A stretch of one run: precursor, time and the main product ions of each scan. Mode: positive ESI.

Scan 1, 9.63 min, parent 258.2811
258.2787 : 100 / 256.3000 : 13 / 143.1087 : 12 / 101.9521 : 12 / 187.1861 : 11 / 129.0945 : 11 / 179.0002 : 11 / 157.1006 : 11 / 160.9966 : 10 / 243.2079 : 10

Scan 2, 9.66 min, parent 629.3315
629.3262 : 100 / 571.1785 : 81 / 294.8302 : 63 / 603.0435 : 57 / 558.1700 : 56 / 365.1293 : 55 / 155.0939 : 51 / 111.0379 : 50 / 595.6767 : 50 / 311.1992 : 48

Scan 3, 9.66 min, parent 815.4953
184.0739 : 100 / 815.4937 : 29 / 632.1375 : 16 / 772.4995 : 16 / 755.8107 : 15 / 185.0926 : 15 / 473.4713 : 15 / 813.8684 : 15 / 185.0724 : 14 / 791.8989 : 13

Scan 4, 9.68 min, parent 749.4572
705.9122 : 100 / 404.2705 : 92 / 394.9850 : 72 / 155.0964 : 67 / 386.2026 : 64 / 687.4157 : 63 / 266.1810 : 62 / 712.3550 : 58 / 217.1372 : 57 / 262.9311 : 56

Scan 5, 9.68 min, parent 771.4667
771.4615 : 100 / 365.1344 : 50 / 727.4348 : 32 / 734.3480 : 22 / 184.0801 : 20 / 497.7835 : 20 / 570.5441 : 19 / 325.1765 : 18 / 768.4470 : 18 / 586.2860 : 17

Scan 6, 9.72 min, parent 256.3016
256.3008 : 100 / 206.1162 : 9 / 182.1664 : 8 / 107.0829 : 8 / 134.0501 : 7 / 211.9630 : 7 / 155.0517 : 7 / 200.9461 : 7 / 129.0514 : 7 / 234.9915 : 7

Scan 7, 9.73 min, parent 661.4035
661.3942 : 100 / 362.9133 : 95 / 364.9080 : 31 / 365.1374 : 24 / 177.1119 : 24 / 357.0427 : 22 / 363.9101 : 22 / 265.1650 : 21 / 617.1804 : 19 / 381.9393 : 16

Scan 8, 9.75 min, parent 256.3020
256.2997 : 100 / 242.0916 : 4 / 219.2095 : 4 / 254.2045 : 4 / 95.0838 : 4 / 214.9724 : 4 / 115.0346 : 3 / 185.0113 : 3 / 165.9754 : 3 / 136.9319 : 3

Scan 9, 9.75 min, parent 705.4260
705.4224 : 100 / 184.0728 : 38 / 563.5468 : 25 / 388.2895 : 25 / 406.8891 : 19 / 644.0106 : 18 / 555.9449 : 17 / 602.2908 : 16 / 124.0767 : 16 / 300.9855 : 15

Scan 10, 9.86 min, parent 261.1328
261.1303 : 100 / 259.2858 : 27 / 191.9977 : 12 / 225.9731 : 11 / 238.9496 : 11 / 210.9645 : 11 / 129.0491 : 10 / 145.0219 : 9 / 248.9927 : 9 / 185.9464 : 9

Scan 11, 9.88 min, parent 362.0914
362.0888 : 100 / 172.1152 : 25 / 156.9946 : 18 / 301.1402 : 14 / 116.0525 : 12 / 189.9708 : 12 / 126.0268 : 10 / 275.2411 : 10 / 231.1058 : 9 / 303.9101 : 9

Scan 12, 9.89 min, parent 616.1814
616.1759 : 100 / 557.1614 : 41 / 499.3521 : 15 / 558.1641 : 15 / 559.1878 : 15 / 301.1390 : 12 / 202.0903 : 12 / 496.2661 : 11 / 529.0069 : 11 / 582.5141 : 11

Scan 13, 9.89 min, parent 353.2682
353.2662 : 100 / 184.0732 : 9 / 338.0047 : 9 / 284.8859 : 8 / 317.2901 : 8 / 286.9825 : 8 / 336.3182 : 8 / 159.1149 : 8 / 99.9962 : 8 / 240.8948 : 7

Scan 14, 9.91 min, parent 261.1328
261.1308 : 100 / 259.2841 : 15 / 253.9539 : 10 / 136.0762 : 9 / 257.7292 : 8 / 221.0432 : 8 / 252.1304 : 8 / 174.9941 : 8 / 181.1231 : 8 / 160.9856 : 7

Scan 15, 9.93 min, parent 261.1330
261.1313 : 100 / 239.1373 : 11 / 230.1235 : 10 / 191.0283 : 10 / 259.2105 : 10 / 168.9654 : 10 / 222.1837 : 8 / 259.2827 : 8 / 177.1701 : 8 / 221.1467 : 8

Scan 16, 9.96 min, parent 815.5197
815.5131 : 100 / 184.0734 : 69 / 633.1800 : 15 / 813.6865 : 14 / 352.4098 : 13 / 634.1627 : 13 / 313.2193 : 12 / 617.1757 : 12 / 742.4270 : 12 / 185.0708 : 11

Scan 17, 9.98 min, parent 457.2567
457.2524 : 100 / 285.1358 : 46 / 221.1742 : 26 / 236.1587 : 23 / 178.1366 : 19 / 435.2744 : 17 / 401.3945 : 16 / 180.9892 : 15 / 385.7956 : 15 / 136.0739 : 14

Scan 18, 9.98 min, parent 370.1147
370.1131 : 100 / 368.3445 : 35 / 335.2965 : 31 / 121.1043 : 28 / 180.0720 : 24 / 153.0017 : 21 / 212.1064 : 20 / 219.9173 : 20 / 229.9635 : 20 / 167.9916 : 20

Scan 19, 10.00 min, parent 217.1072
217.1044 : 100 / 163.1188 : 11 / 181.0481 : 9 / 198.1041 : 9 / 149.0155 : 8 / 169.0949 : 8 / 174.9968 : 7 / 146.9987 : 7 / 177.0060 : 7 / 155.0097 : 6

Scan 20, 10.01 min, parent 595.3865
595.3782 : 100 / 372.1741 : 11 / 510.2130 : 11 / 236.1340 : 10 / 238.1137 : 10 / 567.2356 : 9 / 185.0872 : 9 / 232.1235 : 8 / 319.2251 : 8 / 327.2236 : 8

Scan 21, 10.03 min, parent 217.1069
217.1047 : 100 / 174.0792 : 11 / 136.9273 : 10 / 176.1175 : 9 / 187.0880 : 8 / 119.0869 : 7 / 167.9633 : 5

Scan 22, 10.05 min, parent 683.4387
683.4321 : 100 / 327.2276 : 9 / 521.1405 : 5 / 602.1788 : 5 / 585.3997 : 4 / 597.3439 : 4 / 275.1685 : 4 / 404.9231 : 4 / 282.8841 : 4 / 380.3620 : 4

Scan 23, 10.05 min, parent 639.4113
639.4072 : 100 / 327.2294 : 9 / 450.0674 : 4 / 399.8969 : 4 / 519.1072 : 3 / 537.8875 : 3 / 300.9511 : 3 / 365.1319 : 3 / 124.9985 : 3 / 228.9387 : 3

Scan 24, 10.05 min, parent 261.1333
261.1297 : 100 / 172.1154 : 19 / 149.0228 : 14 / 229.9908 : 14 / 259.2395 : 12 / 139.0007 : 11 / 218.9121 : 11 / 255.9496 : 10 / 259.2823 : 10 / 172.9519 : 9

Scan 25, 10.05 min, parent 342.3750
342.3726 : 100 / 230.2432 : 17 / 281.1362 : 12 / 186.9247 : 10 / 276.9574 : 8 / 227.9070 : 8 / 302.2575 : 8 / 184.2083 : 8 / 198.9088 : 7 / 259.8455 : 7

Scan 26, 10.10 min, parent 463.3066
463.3034 : 100 / 386.1878 : 12 / 337.1607 : 9 / 334.1630 : 8 / 215.1009 : 8 / 320.0327 : 8 / 420.8472 : 8 / 421.7377 : 8 / 264.8709 : 8 / 385.4049 : 8

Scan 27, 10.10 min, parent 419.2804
419.2758 : 100 / 417.3718 : 17 / 171.0596 : 12 / 372.2701 : 12 / 417.2417 : 12 / 319.8975 : 11 / 384.9987 : 11 / 184.0705 : 11 / 173.0776 : 11 / 303.0954 : 10

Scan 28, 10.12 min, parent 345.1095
345.1050 : 100 / 156.1382 : 36 / 343.2217 : 11 / 254.9411 : 6 / 315.1595 : 6 / 172.9414 : 5 / 135.9741 : 5 / 155.0715 : 5 / 172.1127 : 5 / 276.0968 : 5

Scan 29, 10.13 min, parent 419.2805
419.2758 : 100 / 417.3695 : 12 / 373.2075 : 10 / 171.0673 : 10 / 123.0569 : 9 / 233.0613 : 8 / 347.1877 : 8 / 378.1642 : 8 / 172.0657 : 8 / 381.0957 : 8

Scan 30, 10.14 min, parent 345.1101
345.1061 : 100 / 156.1382 : 21 / 287.3050 : 3 / 343.2146 : 3 / 300.1747 : 2 / 296.1095 : 2 / 326.6638 : 2 / 342.3691 : 2 / 132.0850 : 2 / 165.9831 : 2

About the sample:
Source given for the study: mixed oral bacterial isolates
MS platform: maXis
Preparation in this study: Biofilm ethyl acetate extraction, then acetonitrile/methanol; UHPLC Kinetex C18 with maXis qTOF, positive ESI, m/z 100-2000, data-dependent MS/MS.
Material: biofilm extract
Study: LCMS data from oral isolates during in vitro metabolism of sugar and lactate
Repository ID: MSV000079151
